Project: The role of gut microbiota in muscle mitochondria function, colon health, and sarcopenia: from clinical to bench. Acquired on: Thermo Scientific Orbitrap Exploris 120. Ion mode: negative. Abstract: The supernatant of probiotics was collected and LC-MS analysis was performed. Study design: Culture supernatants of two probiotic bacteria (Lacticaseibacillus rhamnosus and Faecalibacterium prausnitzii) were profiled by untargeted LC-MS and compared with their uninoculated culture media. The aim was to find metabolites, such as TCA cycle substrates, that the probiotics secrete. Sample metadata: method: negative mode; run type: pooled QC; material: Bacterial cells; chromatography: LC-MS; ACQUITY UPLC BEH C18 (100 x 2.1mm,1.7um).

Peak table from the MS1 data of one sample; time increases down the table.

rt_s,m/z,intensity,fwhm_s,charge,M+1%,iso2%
70,256.1,6.9e5,14,-,-,-
70,194.0,6.6e5,11,-,-,-
70,376.2,5.0e5,5,1,22,-
70,352.1,4.0e5,5,-,-,-
70,338.1,3.2e5,5,-,-,-
70,195.1,2.5e5,17,-,-,-
70,121.0,2.5e5,19,-,-,-
70,208.1,1.8e5,15,-,-,-
70,74.0,1.5e5,17,-,-,-
70,318.0,1.3e5,10,-,-,-
70,327.2,1.2e5,7,-,-,-
70,322.1,1.1e5,8,-,-,-
70,954.5,1.1e5,9,-,-,-
71,313.1,1.1e6,6,-,-,-
71,143.0,8.5e5,14,-,-,-
71,375.1,4.7e5,5,-,-,-
71,484.1,4.6e5,5,1,27,-
71,248.1,2.5e5,17,-,-,-
71,155.0,2.5e5,16,-,-,-
71,461.2,2.3e5,5,-,-,-
71,350.1,1.9e5,13,-,-,-
71,138.0,1.8e5,13,-,-,-
71,270.1,1.8e5,9,-,-,-
71,936.5,1.0e5,5,-,-,-
71,267.1,1.6e6,13,1,13,16
71,353.0,7.5e5,5,-,-,-
71,369.1,3.5e5,6,-,-,-
71,374.2,1.9e5,5,-,-,-
72,330.1,5.8e5,5,-,-,-
72,242.1,4.2e5,5,-,-,-
72,309.1,3.2e5,9,-,-,-
72,384.1,2.6e5,5,-,-,-
72,953.5,1.6e5,7,-,-,-
72,498.3,1.6e5,13,-,-,-
72,358.1,1.5e5,6,-,-,-
72,364.0,1.5e5,10,-,-,-
72,94.0,1.2e5,5,-,-,-
72,91.0,1.2e5,6,-,-,-
72,360.1,1.1e5,5,-,-,-
73,340.0,1.4e6,6,-,-,-
73,159.0,8.6e5,3,-,-,-
73,271.2,7.6e5,3,-,-,-
73,329.2,6.6e5,11,1,17,-
73,325.1,6.0e5,7,1,11,24
73,227.1,5.0e5,17,-,-,-
73,283.3,2.9e5,17,-,-,-
73,232.0,2.5e5,11,-,-,-
73,181.1,2.2e5,7,-,-,-
73,433.2,2.1e5,8,-,-,-
73,533.2,2.0e5,3,-,-,-
73,246.1,1.8e5,5,-,-,-
73,356.0,1.7e5,13,-,-,-
73,239.1,1.6e5,11,-,-,-
73,411.1,1.6e5,6,-,-,-
73,556.2,1.4e5,4,-,-,-
73,366.1,1.4e5,7,-,-,-
73,429.1,1.1e5,10,-,-,-
73,400.2,9.7e4,8,-,-,-
73,184.1,1.7e6,5,-,-,-
73,224.1,9.9e5,5,-,-,-
73,273.1,8.0e5,4,-,-,-
73,141.0,7.9e5,14,-,-,-
73,317.0,7.7e5,5,-,-,-
73,376.2,7.5e5,6,1,20,-
73,124.0,3.5e5,15,-,-,-
73,445.2,2.4e5,5,-,-,-
73,334.1,1.9e5,6,-,-,-
73,354.1,1.8e5,9,1,33,-
74,105.0,2.1e6,11,-,-,-
74,365.9,7.5e5,7,-,-,-
74,258.0,7.3e5,7,-,-,-
74,356.3,7.0e5,11,1,21,-
74,116.1,6.7e5,19,-,-,-
74,229.0,6.3e5,7,-,-,-
74,331.1,5.0e5,7,-,-,-
74,253.1,4.8e5,7,-,-,-
74,99.0,4.1e5,18,-,-,-
74,156.1,1.6e5,11,-,-,-
74,308.1,1.6e5,15,-,-,-
75,149.0,1.9e6,17,-,-,-
75,169.1,7.4e5,5,-,-,-
75,374.2,3.0e5,20,-,-,-
75,209.1,2.1e5,6,-,-,-
75,241.2,2.1e5,6,-,-,-
75,451.3,1.5e5,4,-,-,-
75,288.0,1.2e5,9,-,-,-
75,465.2,9.4e4,5,-,-,-
75,291.1,5.1e5,15,-,-,-
75,205.0,4.5e5,3,-,-,-
75,421.2,3.9e5,4,-,-,-
75,342.2,2.7e5,7,-,-,-
75,929.5,2.0e5,5,1,56,-
75,485.3,1.4e5,7,-,-,-
75,394.2,1.3e5,3,-,-,-
75,423.2,1.2e5,3,-,-,-
75,370.2,1.2e5,3,-,-,-
76,414.1,6.2e5,3,1,23,-
76,424.1,1.5e5,4,-,-,-
77,146.0,2.8e5,7,-,-,-
77,432.1,1.6e5,3,-,-,-
